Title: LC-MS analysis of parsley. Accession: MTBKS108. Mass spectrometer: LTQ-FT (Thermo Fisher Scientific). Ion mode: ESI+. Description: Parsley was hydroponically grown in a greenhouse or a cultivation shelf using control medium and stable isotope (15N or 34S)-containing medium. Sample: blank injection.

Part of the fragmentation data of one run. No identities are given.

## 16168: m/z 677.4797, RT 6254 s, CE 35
319.361 11
331.244 14
368.888 12
387.462 12
463.396 20
475.418 12
481.343 17
485.525 11
506.674 17
565.574 11
573.572 11
589.581 24
603.597 21
617.605 16
619.647 36
621.581 15
630.548 14
631.564 26
633.452 30
634.779 11
658.925 58
659.716 100

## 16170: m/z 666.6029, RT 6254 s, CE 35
228.149 7
297.187 6
311.320 9
465.273 7
481.436 8
482.405 9
494.548 6
508.465 7
544.628 7
579.450 7
593.017 12
594.927 8
604.588 10
606.513 6
608.760 13
610.353 10
619.962 8
620.634 11
625.591 6
630.655 14
639.622 10
648.697 100

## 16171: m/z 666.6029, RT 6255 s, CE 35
283.278 18
370.995 12
407.187 13
453.497 15
455.778 15
457.525 14
465.385 29
499.003 12
535.707 17
565.466 14
567.528 16
579.324 12
605.586 18
609.430 43
611.384 14
617.300 15
621.261 40
623.779 15
624.669 15
639.390 13
649.471 100
650.458 16

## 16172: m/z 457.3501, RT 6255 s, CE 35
207.096 9
213.043 7
261.201 100
262.106 15
265.108 6
267.154 6
309.312 8
315.269 11
325.258 11
331.250 7
369.287 10
382.948 6
397.442 9
399.309 12
401.399 24
407.293 8
411.343 7
413.191 9
425.386 6
438.750 14
439.414 49
440.316 10

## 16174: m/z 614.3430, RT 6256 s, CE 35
265.128 12
307.351 27
365.255 9
415.414 10
441.265 11
445.420 10
467.211 9
483.511 11
509.588 12
511.670 9
523.311 9
525.335 16
539.605 9
553.502 18
555.524 14
567.583 52
568.614 26
569.669 14
582.201 16
585.821 15
595.577 80
596.577 100

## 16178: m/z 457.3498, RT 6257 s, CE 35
207.169 22
224.872 7
237.228 11
261.096 100
262.198 20
269.252 12
277.132 7
292.944 9
315.178 36
317.176 7
323.298 9
325.231 8
339.311 9
345.324 8
369.130 29
393.412 8
397.366 17
401.309 15
411.477 19
413.181 12
425.442 13
439.419 56

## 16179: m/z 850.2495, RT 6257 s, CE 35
541.824 25
561.438 21
567.666 20
569.715 26
599.837 16
621.443 21
629.771 22
655.624 18
657.662 83
703.752 19
777.715 17
790.004 35
791.117 22
791.805 20
792.657 24
793.867 39
805.491 17
806.701 30
816.629 23
817.749 23
833.818 100
835.082 37

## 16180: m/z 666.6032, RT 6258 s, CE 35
311.272 22
329.294 10
340.928 18
397.372 10
416.711 15
421.375 8
433.410 12
437.679 17
465.231 12
479.511 33
547.544 7
567.606 11
579.352 18
607.469 9
609.749 9
621.477 23
623.349 11
624.511 13
626.255 13
631.887 8
649.130 100
649.883 44

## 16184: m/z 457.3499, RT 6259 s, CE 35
207.139 20
239.265 12
253.247 15
255.235 13
261.220 100
262.152 14
281.294 20
315.332 32
325.072 20
327.263 12
331.316 13
345.153 15
353.372 14
383.179 20
393.696 15
397.377 24
399.464 21
401.226 14
411.397 22
412.893 13
438.316 36
439.331 50

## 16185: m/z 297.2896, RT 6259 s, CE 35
123.045 5
158.976 4
165.052 5
175.164 5
179.044 4
192.838 6
195.131 12
208.961 9
223.113 8
228.090 4
235.248 8
237.270 7
239.159 26
243.191 5
253.206 6
255.156 7
256.029 9
261.243 10
269.315 5
278.216 8
279.234 100
281.292 37

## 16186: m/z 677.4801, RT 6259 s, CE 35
287.234 31
369.371 14
421.496 18
439.474 13
449.447 16
471.129 11
481.434 29
547.482 15
565.485 11
571.678 11
588.365 13
589.899 20
616.564 21
618.789 14
619.704 26
621.517 22
629.416 10
631.445 13
632.666 12
649.618 12
658.574 46
659.569 100

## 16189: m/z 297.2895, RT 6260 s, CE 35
136.999 3
171.035 6
181.019 5
195.061 10
197.191 4
199.205 3
209.102 8
223.188 12
233.045 4
235.081 3
239.199 25
240.175 5
241.262 4
251.086 7
253.165 8
254.154 10
255.111 7
261.198 4
268.773 6
279.176 100
280.278 17
281.067 18

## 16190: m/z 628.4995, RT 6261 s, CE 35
221.111 3
265.121 5
285.070 5
309.175 4
329.062 7
340.663 2
353.093 3
374.228 3
375.323 5
415.346 10
523.498 4
539.522 3
567.397 6
569.660 3
582.488 4
591.811 2
592.845 3
596.275 3
597.510 2
609.588 13
610.745 22
611.483 100

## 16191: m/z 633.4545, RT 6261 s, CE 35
407.396 11
437.256 14
463.465 9
475.341 15
515.383 9
532.419 13
543.333 13
545.587 22
559.553 26
569.417 14
572.793 29
573.655 32
574.692 10
575.678 25
577.527 9
583.686 10
587.041 17
587.836 21
589.619 9
590.540 14
614.736 100
615.698 91

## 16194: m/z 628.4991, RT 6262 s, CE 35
221.139 2
265.168 2
285.138 3
309.196 3
328.997 8
374.416 3
375.328 4
415.325 10
523.286 3
567.441 8
583.582 4
609.445 6
611.264 100

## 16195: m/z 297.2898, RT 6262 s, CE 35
95.091 4
122.941 4
181.099 4
183.207 5
195.206 7
225.104 4
235.187 5
237.205 19
239.136 24
241.286 5
243.281 4
251.193 6
253.278 4
255.180 9
256.032 5
261.214 11
265.143 5
269.186 15
270.270 4
279.109 100
280.188 18
281.088 33

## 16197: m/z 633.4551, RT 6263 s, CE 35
432.488 26
433.405 16
517.625 28
527.283 17
529.843 16
533.437 22
545.455 33
570.472 20
572.670 17
573.493 22
574.625 26
575.589 17
580.520 22
583.446 19
587.412 20
588.689 21
589.623 18
596.607 26
597.421 25
601.580 20
614.774 99
615.662 100

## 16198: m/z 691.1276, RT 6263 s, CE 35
337.338 87
377.399 6
393.207 100
448.509 6
503.586 8
532.485 9
533.766 7
550.661 12
559.629 12
562.429 11
575.378 6
576.507 13
577.611 55
590.622 12
602.899 8
628.829 10
632.504 13
633.740 11
645.639 13
672.004 6
672.628 23
673.724 27

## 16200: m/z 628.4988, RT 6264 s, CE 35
265.044 2
285.164 2
309.145 3
329.055 7
375.137 3
415.316 7
523.346 3
567.412 5
583.433 4
609.482 3
611.282 100

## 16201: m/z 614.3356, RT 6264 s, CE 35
307.349 27
323.265 12
336.289 11
402.311 18
421.209 12
441.528 12
455.397 13
471.488 12
483.323 26
495.268 11
509.527 13
546.356 12
550.476 26
553.410 16
567.638 61
568.650 57
569.829 12
570.612 17
582.141 18
595.459 100
596.432 78
597.368 29

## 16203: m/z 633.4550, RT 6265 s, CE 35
331.297 10
437.265 19
461.750 23
515.715 11
517.449 13
529.384 12
544.572 11
545.406 20
559.418 16
572.568 10
573.532 50
574.805 16
575.637 37
583.402 22
584.388 14
586.943 14
587.803 13
589.705 25
596.415 12
597.455 26
614.461 71
615.455 100

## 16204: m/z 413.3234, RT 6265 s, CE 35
196.830 8
217.177 28
225.178 11
227.022 8
229.091 9
241.253 8
250.914 8
265.239 12
281.113 11
296.889 21
298.704 9
319.375 10
341.271 11
353.379 23
355.194 13
367.120 26
369.988 10
377.262 25
381.285 17
385.056 12
395.378 100
396.256 12

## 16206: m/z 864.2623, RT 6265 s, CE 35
349.408 20
355.164 34
503.569 17
519.235 19
527.404 22
577.659 19
589.461 17
633.557 29
680.328 17
749.805 17
761.584 27
764.079 19
775.769 24
778.661 17
788.488 18
803.492 51
814.503 40
819.742 19
827.886 43
829.257 27
845.755 100
846.836 40

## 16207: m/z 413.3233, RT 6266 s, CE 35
209.163 10
217.161 50
227.238 11
239.190 13
241.100 10
267.303 10
271.313 10
281.140 14
296.335 10
309.316 13
311.204 21
325.300 28
339.118 24
353.282 27
355.301 20
367.299 29
368.215 21
381.393 18
382.272 12
394.718 45
395.376 100
396.258 16

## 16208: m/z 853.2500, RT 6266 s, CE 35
354.870 20
375.126 27
419.125 26
479.271 21
507.401 43
570.386 20
657.430 100
658.274 38
704.183 23
721.556 23
739.149 24
753.750 21
771.578 20
792.328 32
795.679 47
803.685 33
806.417 29
807.571 39
808.677 45
809.717 18
834.548 54
835.705 82

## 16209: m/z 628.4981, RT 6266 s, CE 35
265.155 2
285.109 3
309.226 2
329.033 6
353.226 2
415.363 7
583.400 5
611.357 100
612.374 17

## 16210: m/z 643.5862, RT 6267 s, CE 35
313.356 16
327.310 19
335.408 18
389.366 20
447.654 12
513.495 21
540.564 13
584.482 19
585.602 43
586.675 18
587.731 21
597.660 14
598.963 16
599.732 23
600.646 18
607.856 13
608.776 16
612.358 100
613.255 13
625.862 90
626.747 73
627.607 54

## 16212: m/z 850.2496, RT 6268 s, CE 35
309.247 20
535.647 18
567.801 51
568.618 17
577.898 23
590.728 14
591.655 26
635.573 29
636.428 46
674.680 15
675.643 20
677.634 38
691.704 16
701.622 25
746.139 19
762.768 19
789.644 31
791.590 26
803.937 35
804.685 31
831.895 100
832.885 64

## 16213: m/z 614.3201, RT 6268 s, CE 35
307.322 31
327.338 12
353.107 16
367.340 17
371.274 16
411.463 13
427.371 18
453.365 13
475.385 13
509.330 15
525.401 26
541.989 13
546.477 12
553.761 26
555.508 24
567.482 66
568.414 92
569.386 17
582.475 12
595.613 100
596.580 80
597.369 36

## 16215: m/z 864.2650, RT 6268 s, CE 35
355.156 37
371.001 41
445.070 37
569.682 31
589.706 32
593.421 33
631.764 49
649.567 41
666.909 34
689.668 31
691.624 32
715.857 32
775.536 39
791.676 36
800.691 43
802.833 49
803.660 56
814.651 32
817.818 41
832.770 33
845.703 100
846.564 51

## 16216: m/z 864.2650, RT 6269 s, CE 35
281.016 24
298.930 14
341.066 21
355.054 56
371.043 41
429.163 50
503.141 21
583.387 14
636.735 17
679.530 21
716.875 14
734.851 13
743.359 26
776.701 17
797.646 14
805.733 20
814.869 18
818.753 18
819.680 13
829.760 14
846.754 52
847.623 100

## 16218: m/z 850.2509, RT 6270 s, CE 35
537.437 23
567.627 34
597.876 21
635.367 68
636.542 34
663.485 18
665.433 23
719.368 19
727.693 18
733.907 20
734.679 18
738.505 18
775.254 38
787.334 16
789.877 59
791.280 19
800.697 20
805.623 22
806.430 23
831.208 44
831.818 100
832.591 76

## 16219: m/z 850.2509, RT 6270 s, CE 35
355.405 23
477.338 26
509.989 50
547.052 22
567.640 24
595.558 27
618.465 24
637.561 26
659.586 26
727.530 26
762.477 34
765.423 26
778.503 24
790.628 69
793.628 27
801.624 44
804.852 24
809.174 22
814.826 64
832.403 100
833.336 85
833.990 47

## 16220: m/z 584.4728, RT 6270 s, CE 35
221.062 2
265.104 3
329.206 6
371.390 9
479.442 3
527.489 5
528.309 3
565.498 3
566.687 15
567.331 100

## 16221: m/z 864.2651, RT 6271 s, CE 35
322.061 12
401.226 11
491.406 16
563.455 15
565.644 26
589.732 17
595.462 13
631.610 11
635.459 13
689.660 18
703.703 12
717.497 11
720.549 22
761.776 18
766.780 12
789.380 32
803.767 34
817.591 11
818.424 15
833.714 15
845.772 100
846.635 32

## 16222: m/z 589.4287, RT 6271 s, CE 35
315.285 8
390.746 8
393.370 11
425.348 21
441.181 11
485.395 10
487.537 18
501.495 21
527.547 12
528.402 12
529.656 31
530.546 10
531.453 35
539.477 11
542.758 34
543.446 12
545.486 21
552.638 7
553.537 14
555.390 8
570.718 51
571.576 100

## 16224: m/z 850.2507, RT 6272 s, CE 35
543.366 15
561.425 14
567.758 83
568.603 20
569.506 21
587.893 21
591.483 22
635.414 21
636.465 52
643.288 17
657.565 16
670.514 18
675.613 18
679.517 13
747.351 18
761.569 20
789.718 32
803.648 44
804.841 16
814.587 20
831.665 100
832.521 32

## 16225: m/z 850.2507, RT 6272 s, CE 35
341.056 30
354.986 50
510.564 34
520.222 39
568.638 89
604.071 30
620.709 28
637.515 30
648.281 48
716.737 27
736.669 52
751.622 39
783.608 29
787.578 45
790.770 61
791.849 66
806.051 43
807.536 27
814.345 61
822.844 26
832.787 100
833.728 85

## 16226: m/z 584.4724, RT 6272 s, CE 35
265.015 3
285.131 3
309.309 2
328.931 6
371.290 9
471.517 2
479.307 3
523.589 2
527.490 10
552.439 2
565.598 3
566.806 22
567.468 100

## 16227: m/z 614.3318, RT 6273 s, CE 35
277.253 11
295.086 17
331.147 12
351.258 11
371.431 15
383.196 14
425.131 11
483.427 18
509.603 25
525.629 11
539.091 21
550.305 27
553.286 25
554.484 12
555.673 49
567.652 98
568.513 100
569.414 11
570.399 13
595.490 77
596.618 73
597.509 23

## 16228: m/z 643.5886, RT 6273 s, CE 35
273.241 12
280.857 16
312.383 27
313.191 15
331.334 14
335.416 31
415.343 25
509.618 21
510.754 15
555.453 16
569.333 16
575.401 14
583.201 25
585.662 35
593.699 21
597.524 31
598.526 12
611.336 77
612.421 15
624.697 49
625.454 100
626.505 37

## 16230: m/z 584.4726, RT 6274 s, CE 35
220.894 2
285.029 3
329.019 5
371.222 9
479.492 2
521.264 2
523.489 4
527.374 10
528.380 2
538.644 3
565.571 4
566.495 8
567.329 100

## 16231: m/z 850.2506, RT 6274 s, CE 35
355.331 30
462.311 27
509.697 46
551.520 30
567.498 53
605.800 35
648.895 28
655.129 29
675.315 40
679.466 41
701.778 31
717.439 28
745.241 37
762.978 38
769.579 37
790.771 32
792.989 55
799.345 27
805.392 39
806.273 82
832.766 100
833.587 88

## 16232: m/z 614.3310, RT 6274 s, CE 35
307.374 37
331.310 14
349.379 15
372.369 18
395.299 15
480.999 13
525.274 15
532.517 19
541.660 13
546.483 24
553.481 30
555.576 14
564.453 34
565.737 14
567.553 84
568.417 76
569.506 25
577.370 14
578.519 16
595.502 100
596.383 82
597.274 29

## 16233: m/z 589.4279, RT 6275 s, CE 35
193.191 8
375.452 8
393.345 13
399.257 10
425.430 19
442.669 10
485.386 11
488.223 8
501.462 13
515.377 14
525.462 8
527.568 15
529.583 27
531.714 28
542.731 15
543.620 30
545.560 16
557.553 12
560.501 8
561.590 8
570.461 43
571.553 100

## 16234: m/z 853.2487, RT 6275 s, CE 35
419.327 16
435.471 12
445.445 12
507.392 25
522.346 13
534.828 15
652.674 12
657.553 92
707.748 12
739.748 13
753.750 12
765.732 23
794.119 21
794.977 21
795.901 20
806.794 29
807.713 26
808.634 22
809.894 22
816.721 25
834.829 100
835.757 29

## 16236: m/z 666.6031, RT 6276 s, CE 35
311.374 14
337.186 5
337.929 8
365.387 8
381.452 6
399.998 8
434.458 5
458.495 5
470.522 5
477.521 10
510.039 5
519.716 9
522.662 7
551.582 7
552.752 10
560.775 8
592.459 6
610.101 10
634.310 6
648.263 30
648.885 100
649.877 17

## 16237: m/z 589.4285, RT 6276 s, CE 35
237.213 21
253.047 16
387.264 17
393.190 18
473.425 21
485.391 18
501.584 23
503.141 17
515.404 25
527.473 22
529.170 63
530.454 20
531.642 50
538.763 16
542.866 20
543.647 25
545.082 19
552.827 23
557.526 17
570.745 93
571.636 100
572.546 48

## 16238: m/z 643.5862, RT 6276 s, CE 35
237.263 16
283.320 14
389.365 30
433.517 14
439.220 19
451.195 18
527.332 12
555.487 16
561.484 17
567.547 21
569.446 13
579.442 14
583.456 47
585.685 27
597.208 39
598.758 12
599.674 16
600.565 15
611.333 39
624.710 97
625.526 100
626.198 28

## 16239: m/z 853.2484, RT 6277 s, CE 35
309.357 11
419.262 12
497.538 11
507.168 19
523.604 28
570.968 12
625.854 14
656.886 15
657.515 100
658.449 18
679.664 18
681.927 10
771.217 12
785.939 11
794.581 19
795.871 28
807.737 25
808.435 10
809.571 12
816.721 47
834.620 68
835.892 49

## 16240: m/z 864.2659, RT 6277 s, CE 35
267.141 23
281.096 22
340.946 30
355.161 100
371.159 80
428.948 29
477.271 27
503.034 19
534.592 17
535.405 25
548.573 25
615.579 19
719.628 17
742.894 17
743.586 29
761.538 21
783.779 17
804.467 19
819.821 45
829.277 26
846.497 100
847.619 88

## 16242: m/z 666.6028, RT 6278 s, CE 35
324.315 15
336.303 6
448.269 5
452.395 8
472.805 5
480.241 5
482.761 5
520.413 8
522.583 5
536.525 9
545.661 5
554.105 10
591.892 8
606.615 7
609.434 12
610.100 5
610.775 9
620.666 7
621.837 6
647.898 24
648.759 100
649.520 8

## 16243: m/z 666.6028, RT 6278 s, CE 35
287.291 2
306.893 2
336.338 4
413.432 3
452.556 4
465.506 4
497.430 3
547.583 3
592.464 2
605.457 2
607.261 7
610.292 2
621.661 5
631.591 3
633.808 3
648.718 100
649.792 48
650.918 3

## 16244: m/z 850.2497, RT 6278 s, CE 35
341.126 27
381.434 20
455.329 15
577.559 22
638.273 15
657.601 42
663.561 21
675.642 28
719.557 17
721.498 15
745.100 13
775.744 14
777.341 16
779.500 32
784.783 18
788.618 18
791.706 21
805.703 17
807.686 21
815.704 54
833.615 100
834.494 14

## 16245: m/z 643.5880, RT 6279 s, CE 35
331.233 8
367.264 12
389.431 10
411.108 13
415.421 14
467.495 9
499.411 10
531.915 8
539.553 15
545.376 9
551.563 9
575.257 16
583.571 23
585.614 28
596.703 13
597.552 28
599.509 12
611.067 9
612.096 11
624.781 72
625.547 100
626.507 20

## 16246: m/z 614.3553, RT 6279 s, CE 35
237.143 13
335.314 13
337.387 18
351.280 17
367.226 16
369.275 14
425.342 18
441.353 18
473.420 13
508.946 20
509.558 14
521.155 13
553.450 44
555.501 21
564.289 18
567.596 77
568.347 100
569.600 47
578.302 15
595.542 85
596.457 76
597.341 24

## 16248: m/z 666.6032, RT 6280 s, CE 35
287.062 3
346.261 4
378.310 5
395.274 8
403.285 5
413.436 4
428.838 3
496.703 7
516.664 5
520.225 3
554.259 5
555.026 2
564.760 4
592.356 4
606.622 3
609.644 3
610.473 8
621.388 3
647.851 7
648.677 100
649.349 5
666.612 10

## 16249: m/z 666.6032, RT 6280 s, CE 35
223.076 4
235.180 3
248.902 4
283.230 6
311.364 4
312.871 3
397.359 3
457.399 5
475.652 3
477.144 3
493.292 4
535.659 3
536.668 3
568.507 3
581.549 4
587.575 4
621.607 9
625.552 9
631.437 10
639.524 5
648.781 100
649.703 55

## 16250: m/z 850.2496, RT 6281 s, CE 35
467.397 15
491.986 18
507.356 45
521.803 18
565.644 20
569.561 28
655.643 16
657.535 46
675.653 17
753.703 16
773.782 17
791.628 24
792.842 18
793.731 18
794.759 22
805.703 40
807.298 22
807.940 35
815.651 48
823.680 16
833.669 100
834.720 27

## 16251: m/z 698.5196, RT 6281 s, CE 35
291.324 14
363.303 13
373.386 13
391.363 9
435.509 14
447.285 18
513.905 12
525.282 10
567.553 11
616.089 9
623.809 12
625.471 12
638.267 14
639.574 22
640.641 31
642.540 22
643.948 17
653.983 14
666.584 26
680.103 100
680.861 61
681.785 10

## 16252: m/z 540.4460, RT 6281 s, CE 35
282.268 7
283.324 2
286.832 3
296.055 2
327.334 8
394.037 2
429.321 3
441.653 3
473.215 3
479.655 3
480.473 3
481.678 3
491.193 5
494.089 4
495.093 2
509.375 6
521.395 4
522.620 27
523.435 100

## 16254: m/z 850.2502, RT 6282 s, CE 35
554.943 26
569.244 41
571.606 39
588.288 27
589.638 23
619.967 23
629.443 30
639.701 24
641.832 25
657.453 76
661.470 22
677.392 25
749.460 29
777.242 58
791.738 34
793.611 43
807.950 26
808.570 27
816.085 26
833.574 100
834.748 49
836.534 27

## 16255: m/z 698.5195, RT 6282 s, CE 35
283.282 15
303.077 21
311.363 25
368.233 17
369.186 15
398.220 15
442.341 13
453.395 44
491.045 14
507.294 15
509.435 18
512.610 15
525.280 21
539.667 18
563.708 13
603.773 15
610.424 17
641.767 27
651.798 14
653.499 78
679.568 91
680.634 100
